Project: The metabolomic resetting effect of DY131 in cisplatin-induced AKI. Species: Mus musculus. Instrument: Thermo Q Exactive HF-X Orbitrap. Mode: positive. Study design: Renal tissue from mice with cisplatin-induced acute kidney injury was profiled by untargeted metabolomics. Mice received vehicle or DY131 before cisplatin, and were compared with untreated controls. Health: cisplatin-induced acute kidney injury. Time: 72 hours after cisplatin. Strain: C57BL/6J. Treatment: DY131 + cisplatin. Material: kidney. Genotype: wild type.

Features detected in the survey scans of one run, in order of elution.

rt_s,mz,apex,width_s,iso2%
468,314.1,2.6e4,5,-
468,312.1,2.5e4,8,-
468,688.2,2.3e4,5,-
468,167.1,2.3e4,39,-
468,646.1,2.2e4,5,-
468,408.2,1.8e4,32,-
469,447.1,1.4e5,4,-
469,337.1,5.9e4,13,-
469,428.2,3.6e4,4,-
469,296.1,3.4e4,6,-
469,299.2,2.6e4,10,-
469,191.0,2.4e4,35,-
470,405.0,1.8e5,7,-
470,420.2,6.1e4,5,-
470,140.1,5.1e4,29,-
470,315.1,4.3e4,10,-
470,234.1,4.0e4,5,-
470,334.1,3.2e4,4,-
470,422.0,3.1e4,5,-
470,427.0,2.3e4,5,-
470,293.1,2.0e4,6,-
470,309.2,1.4e4,11,-
470,193.1,1.0e4,10,-
471,277.1,3.1e5,5,-
471,233.0,1.4e5,5,-
471,194.2,9.1e4,71,-
471,212.2,4.5e4,26,-
471,270.1,4.4e4,4,-
471,236.1,4.0e4,16,-
471,178.1,1.8e4,22,-
471,322.2,1.4e4,10,-
472,313.0,1.2e5,6,-
472,340.0,2.9e4,5,-
472,214.1,2.7e4,9,-
473,266.0,8.0e4,5,-
473,341.0,6.8e4,4,-
473,505.2,4.9e4,3,-
473,257.1,1.7e4,12,-
474,304.2,6.4e4,4,-
474,219.0,5.9e4,10,-
474,486.1,5.0e4,6,-
474,200.1,3.0e4,11,-
474,189.0,2.0e4,32,-
474,229.1,1.3e4,8,-
475,176.0,2.7e5,6,-
475,303.0,4.7e4,11,-
475,414.9,1.1e4,6,-
476,281.0,1.3e5,9,-
476,416.9,6.0e4,7,-
476,256.3,5.7e4,7,-
476,815.1,3.4e4,4,-
476,415.0,1.2e4,5,-
476,253.2,9.5e3,5,-
476,251.2,9.4e3,6,-
477,631.1,1.9e5,4,-
477,431.2,5.3e4,4,-
477,274.0,4.5e4,9,-
477,317.0,2.7e4,12,-
477,438.8,2.5e4,8,-
477,358.1,2.5e4,3,-
477,686.3,2.1e4,5,-
477,518.9,8.3e3,4,-
478,276.1,3.1e4,4,-
478,299.1,2.6e4,5,-
478,298.1,1.2e4,4,-
478,305.1,3.2e5,4,-
478,260.0,2.7e4,19,-
478,430.9,2.6e4,8,-
479,428.0,2.6e5,6,-
479,201.0,4.0e4,14,-
480,253.1,2.1e5,5,-
480,450.0,1.6e4,4,-
482,155.0,3.8e5,6,-
482,346.1,9.4e4,7,-
482,256.3,6.0e4,8,-
482,380.1,4.5e4,5,-
482,219.1,2.6e4,5,-
482,245.1,2.5e4,6,-
482,300.0,1.9e4,12,-
483,248.1,3.2e5,6,-
483,327.1,1.5e5,4,-
483,424.1,1.4e5,6,-
483,364.1,1.1e5,6,-
483,367.0,1.0e5,7,-
483,387.1,9.2e4,7,-
483,209.2,4.3e4,15,-
483,332.2,3.9e4,4,-
483,200.1,3.7e4,11,-
483,183.1,3.4e4,7,-
483,402.1,3.3e4,6,-
483,565.1,3.2e4,4,-
483,260.1,3.0e4,7,-
483,261.0,2.9e4,10,-
483,423.0,2.9e4,9,-
483,264.1,2.5e4,8,-
483,195.1,2.1e4,11,-
483,210.2,2.0e4,47,-
483,161.1,1.8e4,17,-
483,302.1,1.4e4,13,-
483,318.2,1.4e4,8,-
